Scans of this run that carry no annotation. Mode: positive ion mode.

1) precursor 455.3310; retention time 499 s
#m/z, Abundance
453.693, 182
453.346, 670
453.316, 716
453.282, 807
448.723, 341
434.855, 375
433.766, 409
415.189, 318
414.282, 364
413.275, 443
395.223, 636
390.785, 455
342.976, 364
342.755, 284
334.237, 511
314.886, 182
310.065, 466
306.017, 500
301.241, 409
301.075, 636
285.817, 682
267.105, 466
258.271, 511
257.081, 489
231.183, 1000
228.774, 511
220.929, 534
187.074, 807
184.897, 364
169.951, 682
168.038, 557
164.925, 159
156.076, 523
137.136, 648
93.064, 568
80.947, 545

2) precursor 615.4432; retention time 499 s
#m/z, Abundance
615.438, 1000
613.539, 140
613.465, 170
612.486, 166
597.597, 151
597.466, 162
586.400, 196
581.529, 173
576.029, 136
573.360, 144
567.019, 177
499.383, 148
494.725, 196
479.784, 177
466.248, 148
411.364, 269
380.150, 184
353.305, 284
347.775, 173
329.280, 162
329.241, 181
312.288, 184
309.285, 151
308.302, 225
297.269, 136
297.221, 162
294.284, 151
292.167, 151
283.279, 181
268.954, 192
203.049, 151
177.115, 214
162.899, 170
153.129, 203
125.038, 207
102.067, 210

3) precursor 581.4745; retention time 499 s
#m/z, Abundance
581.472, 1000
579.273, 149
578.388, 159
565.532, 123
563.007, 143
539.323, 123
539.309, 143
537.446, 149
509.016, 159
507.331, 123
501.326, 149
455.290, 153
453.168, 205
438.249, 130
406.141, 149
395.733, 149
380.302, 123
359.294, 117
358.179, 140
343.340, 146
337.113, 182
334.833, 153
305.222, 146
297.279, 156
289.049, 120
274.107, 133
272.910, 172
267.109, 146
253.888, 146
177.112, 175
140.068, 166
137.136, 117
133.108, 143
105.030, 169
89.062, 117
83.086, 149

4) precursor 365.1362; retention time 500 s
#m/z, Abundance
365.133, 1000
363.187, 264
357.777, 230
347.197, 163
329.161, 155
324.128, 188
295.104, 180
282.146, 188
281.109, 239
266.181, 209
252.872, 130
251.127, 188
246.122, 109
224.817, 234
216.879, 134
191.970, 222
191.040, 184
185.070, 297
184.887, 201
158.960, 113
151.092, 247
142.937, 188
99.045, 310

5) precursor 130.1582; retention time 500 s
#m/z, Abundance
130.156, 1000
120.084, 141
120.043, 60
116.976, 116
115.957, 233
111.088, 100
111.019, 273
105.073, 169
91.035, 169

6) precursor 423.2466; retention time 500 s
#m/z, Abundance
418.233, 172
400.233, 279
397.220, 193
396.287, 153
396.228, 214
395.224, 142
379.215, 389
377.215, 263
376.161, 177
375.201, 145
366.151, 150
361.195, 156
360.788, 147
359.208, 1000
343.202, 166
336.148, 137
331.289, 174
287.248, 153
284.307, 204
283.125, 137
243.075, 174
213.039, 137
205.020, 139
202.899, 156
200.199, 147
199.027, 139
186.984, 147
186.018, 153
185.013, 147
177.002, 172
175.008, 139
171.989, 137
171.003, 153
158.993, 169
131.080, 180
109.103, 137

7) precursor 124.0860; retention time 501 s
#m/z, Abundance
124.087, 1000
119.102, 163

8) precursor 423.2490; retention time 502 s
#m/z, Abundance
421.245, 843
402.262, 356
396.240, 435
395.231, 539
395.223, 1000
382.200, 391
378.227, 417
377.217, 409
375.198, 478
357.218, 400
355.177, 426
351.164, 426
345.189, 391
343.124, 461
322.145, 513
299.127, 487
299.099, 548
242.264, 435
241.207, 443
241.126, 513
237.121, 356
228.237, 530
199.030, 530
197.063, 452
196.068, 356
191.178, 487
191.098, 591
189.005, 391
185.006, 348
174.992, 574
173.019, 435
172.991, 426
172.106, 530
170.997, 365
158.995, 374
150.990, 435

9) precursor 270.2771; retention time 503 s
#m/z, Abundance
270.280, 1000
267.216, 84
266.921, 71
252.272, 42
231.002, 84
229.162, 66
228.020, 51
207.143, 81
201.054, 60
196.088, 29
185.192, 28
179.145, 24
148.162, 69
140.002, 60
139.819, 71
135.079, 48
116.107, 102
89.085, 93

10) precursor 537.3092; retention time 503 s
#m/z, Abundance
537.313, 1000
535.459, 57
535.361, 67
534.469, 139
531.693, 59
517.307, 57
512.750, 64
507.372, 108
494.505, 67
490.217, 76
489.808, 145
477.376, 60
471.794, 56
463.745, 57
449.835, 63
426.793, 86
409.011, 69
400.994, 60
387.151, 83
371.434, 66
366.904, 57
310.937, 59
309.802, 66
295.237, 67
284.824, 70
262.863, 92
248.827, 54
234.928, 61
222.142, 73
212.125, 59
206.003, 81
190.881, 82
189.015, 59
184.888, 89
172.863, 73
101.067, 73

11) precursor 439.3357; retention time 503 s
#m/z, Abundance
439.338, 1000
436.416, 73
421.190, 109
381.198, 87
379.206, 75
372.884, 107
345.772, 79
341.211, 96
327.818, 94
326.099, 81
325.238, 115
315.317, 122
301.213, 85
295.753, 132
286.204, 122
284.210, 43
280.146, 87
270.044, 132
257.151, 124
245.202, 104
233.018, 119
231.177, 100
223.163, 109
217.779, 104
184.884, 107
173.991, 83
172.088, 139
168.039, 132
158.061, 128
151.007, 75
142.085, 79
140.035, 107
117.060, 130

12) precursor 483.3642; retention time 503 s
#m/z, Abundance
483.368, 1000
481.794, 77
481.538, 201
481.525, 174
481.511, 328
481.445, 158
481.402, 305
481.310, 182
480.517, 239
480.460, 116
445.214, 154
441.305, 182
441.271, 178
441.171, 193
439.253, 147
428.269, 131
419.246, 116
401.058, 197
362.731, 235
341.207, 124
337.125, 139
334.750, 182
331.188, 174
305.187, 154
300.176, 154
280.885, 127
257.263, 170
238.046, 77
235.864, 197
215.940, 81
203.063, 116
198.049, 154
190.911, 174
188.194, 127
133.083, 170
117.050, 85

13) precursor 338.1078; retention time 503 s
#m/z, Abundance
338.103, 1000
321.289, 399
308.904, 357
299.123, 84
298.314, 581
295.842, 280
282.156, 392
273.728, 98
271.100, 322
254.877, 434
247.195, 259
245.832, 294
203.055, 182
184.881, 280
149.115, 420
107.910, 119

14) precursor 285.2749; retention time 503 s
#m/z, Abundance
279.897, 639
271.303, 393
270.937, 475
261.895, 869
249.153, 869
248.993, 1000
244.888, 508
238.873, 754
235.889, 541
233.899, 672
232.870, 328
230.908, 180
220.858, 672
217.896, 213
216.922, 705
195.929, 492
181.119, 967
126.132, 738
117.985, 508
115.966, 689
109.094, 721
107.077, 475

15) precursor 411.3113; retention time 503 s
#m/z, Abundance
411.309, 1000
409.309, 371
409.297, 314
409.288, 393
409.232, 236
401.030, 221
391.466, 371
390.754, 386
379.229, 314
354.274, 414
353.276, 322
326.778, 257
301.155, 371
292.011, 43
291.213, 100
234.946, 307
225.912, 207
216.920, 271
212.881, 421
206.885, 121
205.085, 300
204.093, 393
172.114, 714
137.092, 300

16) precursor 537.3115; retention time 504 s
#m/z, Abundance
535.490, 494
534.911, 658
523.528, 544
521.454, 418
520.703, 481
498.948, 519
490.860, 494
489.802, 1000
480.495, 430
475.774, 443
472.865, 443
472.783, 734
470.318, 494
469.809, 531
469.064, 620
455.783, 582
448.774, 443
367.152, 835
365.200, 418
353.818, 392
352.764, 494
345.218, 544
341.171, 747
338.101, 430
315.189, 595
312.323, 759
312.264, 582
309.358, 405
296.297, 582
230.151, 544
221.207, 595
197.233, 1000
181.119, 633
172.119, 671
169.045, 557
103.980, 709

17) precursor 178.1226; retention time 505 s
#m/z, Abundance
178.119, 1000
171.942, 292
171.910, 287
162.085, 138
159.962, 292
158.972, 383
153.930, 356
137.922, 319
135.933, 298
126.966, 324
119.049, 617
115.979, 250

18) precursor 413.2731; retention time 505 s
#m/z, Abundance
411.305, 1000
389.066, 304
380.232, 260
377.280, 228
374.732, 101
372.170, 253
321.310, 443
309.061, 253
305.830, 95
297.166, 297
247.884, 222
216.920, 171
206.240, 38
172.123, 354

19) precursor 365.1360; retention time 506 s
#m/z, Abundance
365.135, 1000
363.311, 165
363.246, 170
363.174, 250
326.868, 233
323.202, 290
319.286, 188
307.222, 273
297.245, 199
274.215, 273
271.107, 290
252.878, 233
243.090, 188
237.127, 284
224.203, 318
218.043, 267
213.868, 290
203.060, 170
197.077, 295
197.007, 193
184.886, 290
183.102, 290
179.094, 216
175.113, 517
158.965, 449
145.000, 222
133.104, 239
95.087, 347

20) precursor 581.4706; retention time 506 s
#m/z, Abundance
581.468, 1000
578.499, 163
578.442, 117
566.447, 186
565.463, 144
556.067, 212
538.374, 163
537.470, 208
535.729, 170
519.148, 258
516.850, 151
501.282, 178
480.290, 337
479.245, 189
456.190, 114
450.890, 117
444.794, 235
417.010, 148
389.055, 125
371.174, 155
369.796, 197
327.202, 125
318.871, 117
304.934, 208
279.242, 155
272.254, 205
265.273, 201
264.274, 140
241.185, 239
233.122, 258
226.950, 189
158.972, 231
148.189, 193
145.055, 201
89.057, 220
83.084, 144

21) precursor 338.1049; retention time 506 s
#m/z, Abundance
336.020, 340
334.088, 289
333.939, 258
309.141, 464
304.205, 814
299.157, 392
298.858, 165
298.313, 1000
297.194, 382
279.109, 516
256.273, 639
234.992, 392
218.898, 526
213.110, 464
200.209, 299
183.174, 392
182.110, 598
179.909, 289
169.192, 691
158.029, 516
143.989, 598
140.907, 474

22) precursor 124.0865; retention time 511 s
#m/z, Abundance
124.164, 35
124.087, 1000
124.040, 123
123.968, 76
123.085, 49
123.050, 94

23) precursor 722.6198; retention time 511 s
#m/z, Abundance
722.621, 1000
720.674, 185
720.608, 235
720.489, 185
719.582, 189
706.820, 210
697.412, 210
695.167, 174
687.338, 178
660.939, 210
656.571, 178
621.439, 174
582.840, 171
513.062, 263
441.297, 253
388.311, 231
386.710, 231
370.305, 185
337.152, 199
328.891, 214
291.206, 221
284.811, 228
284.274, 395
283.255, 267
275.119, 174
255.233, 961
243.215, 178
229.208, 199
227.202, 370
221.080, 217
215.132, 206
184.892, 399
140.068, 189
133.081, 206
120.984, 185
111.074, 178

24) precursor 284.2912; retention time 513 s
#m/z, Abundance
284.291, 1000
279.906, 98
267.161, 96
266.275, 104
261.896, 183
259.852, 78
245.212, 120
245.068, 76
243.878, 193
243.137, 90
241.243, 92
233.905, 88
225.264, 114
224.087, 100
219.983, 80
215.923, 96
214.982, 175
210.893, 141
206.960, 70
203.885, 116
200.206, 76
196.979, 84
194.992, 118
194.862, 114
192.883, 76
190.878, 70
182.185, 100
179.014, 92
175.050, 118
169.017, 74
166.865, 98
152.120, 74
116.976, 96
98.096, 126
95.083, 161
75.048, 145

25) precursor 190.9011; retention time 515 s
#m/z, Abundance
174.104, 614
167.958, 947
161.941, 860
151.931, 526
148.957, 1000
130.927, 807
81.891, 860

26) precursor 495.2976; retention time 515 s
#m/z, Abundance
495.297, 1000
493.758, 186
493.418, 175
493.343, 179
493.225, 203
489.796, 179
478.301, 144
475.397, 189
466.772, 98
464.409, 144
459.981, 81
455.214, 112
450.447, 140
432.413, 144
430.279, 151
426.802, 158
425.296, 197
412.694, 88
394.291, 175
378.741, 88
367.902, 218
345.044, 161
298.326, 133
290.928, 203
284.190, 235
267.086, 179
264.878, 126
257.253, 116
251.121, 168
233.872, 218
229.792, 137
173.007, 165
162.919, 137
123.142, 197
121.093, 214
108.143, 147

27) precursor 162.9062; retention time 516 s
#m/z, Abundance
126.959, 833
117.983, 792
117.957, 937
116.968, 1000
105.038, 937
98.956, 563

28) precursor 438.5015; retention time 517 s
#m/z, Abundance
438.502, 1000
436.868, 35
436.429, 138
436.345, 31
436.221, 35
433.182, 70
421.363, 53
405.297, 50
400.230, 44
396.829, 37
393.762, 54
391.297, 41
385.811, 37
375.213, 41
356.226, 47
351.186, 46
346.804, 59
333.104, 47
331.144, 50
325.235, 59
322.891, 32
322.866, 44
315.158, 40
311.302, 37
284.891, 38
282.166, 47
247.036, 79
239.142, 58
219.999, 65
213.049, 68
184.873, 52
174.989, 43
149.018, 66
119.084, 36
97.078, 53
80.947, 48

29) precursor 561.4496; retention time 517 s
#m/z, Abundance
559.466, 656
559.435, 492
559.377, 820
546.531, 836
544.461, 771
537.995, 672
537.507, 738
527.429, 492
523.378, 820
512.277, 541
504.845, 443
464.683, 492
462.303, 623
447.259, 754
447.166, 639
446.095, 492
422.950, 836
413.231, 721
402.704, 574
382.740, 804
355.892, 771
334.892, 902
307.257, 836
296.081, 1000
284.803, 853
280.296, 558
266.031, 689
263.189, 689
242.239, 558
237.822, 590
215.141, 476
200.170, 705
185.888, 558
184.895, 804
181.957, 771
163.143, 804

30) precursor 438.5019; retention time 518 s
#m/z, Abundance
438.503, 1000
436.399, 51
436.229, 40
435.714, 42
423.461, 46
421.312, 49
399.276, 37
398.796, 29
395.449, 44
394.860, 63
394.228, 34
390.790, 53
387.120, 36
382.962, 46
382.184, 34
373.222, 33
372.201, 28
369.303, 37
337.115, 45
334.834, 37
326.818, 51
324.780, 43
313.181, 40
307.864, 46
293.034, 29
286.817, 36
283.002, 34
272.861, 46
243.282, 29
242.852, 43
239.234, 29
211.038, 45
207.037, 39
206.074, 36
184.884, 40
123.114, 34

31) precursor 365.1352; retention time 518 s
#m/z, Abundance
365.139, 1000
363.231, 301
344.166, 203
333.674, 293
332.343, 256
319.133, 353
302.827, 511
301.127, 188
289.114, 188
285.818, 414
284.807, 376
270.884, 248
252.199, 414
243.096, 293
237.017, 368
226.944, 376
205.057, 271
201.012, 263
197.116, 346
125.098, 248
95.081, 353
80.944, 331

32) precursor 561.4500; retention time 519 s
#m/z, Abundance
561.443, 1000
559.450, 268
559.381, 300
559.311, 132
558.450, 236
558.310, 128
555.013, 184
524.393, 160
521.420, 140
520.168, 176
512.930, 144
507.295, 180
487.409, 136
472.796, 160
470.115, 144
453.160, 184
438.178, 132
426.765, 120
423.093, 180
402.337, 136
393.818, 260
378.834, 148
362.357, 220
361.770, 168
345.887, 176
337.093, 236
294.936, 144
289.178, 268
288.215, 144
279.073, 132
275.151, 116
227.178, 188
212.206, 268
158.962, 148
133.127, 212

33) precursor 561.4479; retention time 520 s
#m/z, Abundance
561.451, 1000
559.391, 556
546.880, 193
542.635, 276
537.475, 284
478.863, 181
477.094, 165
471.789, 271
469.767, 230
467.116, 181
410.859, 222
405.229, 206
403.335, 235
402.341, 239
380.861, 247
377.184, 230
332.071, 247
324.071, 156
313.280, 152
288.195, 198
282.276, 169
282.063, 218
253.201, 152
245.146, 239
239.093, 189
236.243, 247
227.193, 193
206.086, 177
189.155, 198
184.887, 165
174.033, 259
123.111, 259
123.087, 230
117.093, 214
107.964, 226
107.071, 185

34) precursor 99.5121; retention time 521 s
#m/z, Abundance
98.007, 438
97.009, 1000
92.944, 340
89.000, 500
87.018, 368
86.936, 194
78.997, 451

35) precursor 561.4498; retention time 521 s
#m/z, Abundance
561.452, 1000
559.452, 95
559.370, 301
559.203, 117
558.996, 76
558.450, 269
548.457, 115
528.407, 103
525.846, 147
520.408, 122
515.021, 93
514.710, 135
454.273, 120
442.023, 115
441.338, 156
432.926, 181
428.002, 115
416.227, 95
410.681, 125
392.737, 112
379.891, 103
368.410, 93
320.260, 144
302.827, 76
290.254, 93
284.800, 98
271.228, 103
269.101, 103
267.099, 110
233.164, 132
208.981, 73
184.889, 93
143.103, 137
111.118, 169
97.873, 127
97.102, 110

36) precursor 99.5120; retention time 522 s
#m/z, Abundance
97.997, 681
97.006, 957
88.999, 812
88.002, 841
78.999, 1000

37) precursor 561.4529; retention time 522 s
#m/z, Abundance
561.446, 1000
559.395, 266
554.292, 140
546.522, 209
540.456, 133
536.986, 155
523.474, 140
522.883, 130
521.402, 151
519.076, 155
475.146, 155
449.397, 180
419.339, 191
410.500, 162
400.751, 371
385.311, 130
376.207, 169
371.162, 133
369.349, 133
336.367, 158
326.907, 187
322.145, 133
306.936, 187
292.296, 140
288.198, 144
284.814, 219
271.218, 140
264.270, 223
211.208, 173
193.875, 155
193.073, 158
184.889, 237
165.855, 130
156.170, 166
145.093, 147
83.088, 155

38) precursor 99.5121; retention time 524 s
#m/z, Abundance
98.006, 985
97.116, 753
97.009, 783
89.006, 971
88.006, 841
79.998, 1000

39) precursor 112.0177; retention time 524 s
#m/z, Abundance
110.016, 395
109.016, 730
108.019, 270
107.011, 368
106.014, 934
101.017, 428
100.957, 566
100.042, 178
100.013, 408
98.009, 382
97.010, 1000
91.864, 138
88.002, 382
86.942, 368

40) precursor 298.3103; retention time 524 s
#m/z, Abundance
298.312, 1000
287.018, 72
282.293, 103
279.228, 145
275.263, 142
273.982, 127
265.140, 163
257.244, 109
253.087, 62
252.891, 85
235.083, 119
223.076, 47
213.145, 31
186.213, 52
185.901, 183
184.886, 134
158.972, 124

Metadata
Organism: Homo sapiens
Mass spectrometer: maXis
Preparation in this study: Moist swabs (50% ethanol) extracted in ethanol-water 1:1; reverse phase C18 LC, positive electrospray on a maXis Impact HD QTOF; amitriptyline as internal standard.
This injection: material: skin swab, pinky finger; extract: ethanol-water (1:1); method: C18 reverse phase, ESI positive, maXis Impact HD
Dataset: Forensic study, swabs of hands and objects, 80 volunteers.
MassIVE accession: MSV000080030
